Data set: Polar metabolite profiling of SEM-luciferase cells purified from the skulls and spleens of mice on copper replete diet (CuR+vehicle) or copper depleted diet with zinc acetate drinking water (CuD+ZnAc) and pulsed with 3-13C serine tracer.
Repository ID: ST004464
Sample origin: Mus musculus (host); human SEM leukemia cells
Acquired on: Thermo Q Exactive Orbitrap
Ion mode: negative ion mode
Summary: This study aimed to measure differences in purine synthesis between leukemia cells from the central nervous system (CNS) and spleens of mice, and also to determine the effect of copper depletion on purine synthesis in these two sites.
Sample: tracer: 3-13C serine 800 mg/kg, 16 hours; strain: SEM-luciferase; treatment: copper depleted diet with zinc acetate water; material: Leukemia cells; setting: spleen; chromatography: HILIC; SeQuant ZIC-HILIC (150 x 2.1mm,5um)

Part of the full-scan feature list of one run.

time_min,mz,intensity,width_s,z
9.09,75.009,1.3e7,7,-
9.09,94.981,1.2e7,8,-
9.09,176.993,3.8e6,11,2
9.13,106.996,1.4e7,13,-
9.13,363.034,5.1e6,18,1
9.15,99.009,6.6e6,9,-
9.20,87.009,2.5e7,9,-
9.20,106.996,1.2e7,8,-
9.20,429.059,6.5e6,15,1
9.22,385.064,8.5e6,61,1
9.22,311.169,8.0e6,77,-
9.24,128.036,1.9e7,8,-
9.24,94.981,1.2e7,15,-
9.26,339.058,1.0e7,15,1
9.26,117.020,8.4e6,8,-
9.28,147.030,1.4e8,10,-
9.28,323.030,1.4e7,14,1
9.30,277.944,2.7e7,16,-
9.30,130.023,6.7e6,10,-
9.32,87.009,4.9e7,9,-
9.36,426.023,6.5e7,15,1
9.36,117.020,1.4e7,14,1
9.38,191.020,1.9e8,26,1
9.38,147.030,1.7e8,17,1
9.38,129.020,1.5e8,25,-
9.38,409.044,6.0e7,15,1
9.38,391.034,5.7e7,17,1
9.38,209.031,3.6e7,23,1
9.38,111.009,2.6e7,20,1
9.38,128.036,1.8e7,14,-
9.38,101.025,1.8e7,18,1
9.38,165.041,1.7e7,25,-
9.38,408.048,1.6e7,16,-
9.38,99.009,1.5e7,21,1
9.38,390.038,1.4e7,17,-
9.38,85.030,1.0e7,15,1
9.38,83.014,4.9e6,24,-
9.38,89.025,4.3e6,44,-
9.38,134.047,4.2e6,28,-
9.39,606.076,5.9e7,14,1
9.39,383.048,2.3e7,20,1
9.39,427.055,2.1e7,17,1
9.39,401.059,2.0e7,18,1
9.39,346.057,8.7e6,17,1
9.39,419.069,7.9e6,16,1
9.39,426.057,5.5e6,15,-
9.39,425.004,3.7e6,13,-
9.43,302.534,2.2e7,15,2
9.43,325.185,9.6e6,59,-
9.43,255.233,4.6e6,123,-
9.45,87.009,4.7e7,18,-
9.47,94.981,1.2e7,15,-
9.49,341.074,6.9e6,32,1
9.51,78.959,5.6e6,6,-
9.57,539.068,4.7e6,13,1
9.62,173.017,5.8e6,14,2
9.64,140.012,1.8e8,17,1
9.64,347.041,5.4e7,15,1
9.64,281.032,3.2e7,13,1
9.64,128.036,1.6e7,6,-
9.64,78.959,1.3e7,31,-
9.64,488.060,9.4e6,13,1
9.64,303.014,4.2e6,14,1
9.66,105.019,1.4e7,30,-
9.68,75.009,1.2e7,9,1
9.68,245.972,4.2e6,23,1
9.70,207.015,1.9e7,17,1
9.70,94.981,1.1e7,16,-
9.72,163.025,2.5e7,15,1
9.72,96.970,1.0e7,5,-
9.76,96.970,3.2e7,3,-
9.76,106.996,1.3e7,39,-
9.82,75.009,1.3e7,16,-
9.84,237.989,1.3e7,14,1
9.84,406.033,4.4e6,14,-
9.85,96.970,6.7e7,6,-
9.85,407.029,1.7e7,14,1
9.85,423.024,7.9e6,14,1
9.87,194.947,1.2e7,14,-
9.87,176.936,1.2e7,15,-
9.87,425.039,6.4e6,16,1
9.89,322.045,4.3e6,14,1
9.93,111.009,8.3e6,6,-
10.03,179.056,1.9e7,16,1
10.03,349.023,8.9e6,22,1
10.03,333.028,7.3e6,14,-
10.03,351.039,3.7e6,13,1
10.07,133.015,2.1e8,14,1
10.07,115.004,2.2e7,15,1
10.07,275.022,1.6e7,10,1
10.07,274.026,3.8e6,10,-
10.09,128.036,1.4e7,17,-
10.09,94.981,1.1e7,17,-
10.09,127.004,5.4e6,45,-
10.09,317.033,4.4e6,15,1
10.12,111.009,1.1e7,25,-
10.14,173.010,1.6e7,27,-
10.16,365.037,3.7e6,28,1
10.18,445.055,2.3e7,13,1
10.24,106.996,1.5e7,21,-
